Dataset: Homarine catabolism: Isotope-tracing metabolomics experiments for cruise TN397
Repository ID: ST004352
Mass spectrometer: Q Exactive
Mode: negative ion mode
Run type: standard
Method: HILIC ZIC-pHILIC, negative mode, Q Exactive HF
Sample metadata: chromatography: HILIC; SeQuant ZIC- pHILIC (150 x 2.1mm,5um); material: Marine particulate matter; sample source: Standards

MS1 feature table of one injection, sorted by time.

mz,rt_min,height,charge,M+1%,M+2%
473.284,6.47,3.9e4,-,-,-
210.078,6.48,1.0e5,-,-,-
196.062,6.48,6.7e4,-,-,-
151.051,6.48,5.9e4,-,-,-
228.089,6.48,4.5e4,-,-,-
149.083,6.48,4.4e4,-,-,-
140.035,6.50,4.2e4,-,-,-
123.067,6.51,1.5e5,-,-,-
110.024,6.51,1.5e5,-,-,-
94.040,6.51,9.5e4,-,-,-
200.057,6.51,7.8e4,-,-,-
213.089,6.51,7.8e4,-,-,-
188.093,6.51,7.5e4,-,-,-
119.035,6.51,6.9e4,-,-,-
178.062,6.51,6.1e4,-,-,-
112.985,6.51,5.1e4,-,-,-
96.019,6.51,5.0e4,-,-,-
108.045,6.51,3.8e4,-,-,-
487.133,6.56,7.2e4,-,-,-
265.044,6.56,6.6e4,-,-,-
129.030,6.56,5.0e4,-,-,-
77.968,6.56,4.9e4,-,-,-
87.044,6.57,4.2e5,-,-,-
279.039,6.57,1.8e5,-,-,-
115.014,6.57,4.3e4,-,-,-
187.073,6.60,7.0e4,-,-,-
199.074,6.60,6.0e4,-,-,-
154.947,6.60,4.5e4,-,-,-
61.027,6.62,1.1e5,-,-,-
572.115,6.62,9.9e4,-,-,-
360.105,6.62,6.5e4,-,-,-
61.043,6.62,5.7e4,-,-,-
91.039,6.62,5.1e4,-,-,-
96.976,6.63,3.1e5,-,-,-
94.004,6.63,5.3e4,-,-,-
122.035,6.65,2.9e5,-,-,-
183.067,6.65,7.1e4,-,-,-
146.055,6.65,5.8e4,-,-,-
61.998,6.66,1.4e5,-,-,-
139.937,6.66,5.9e4,-,-,-
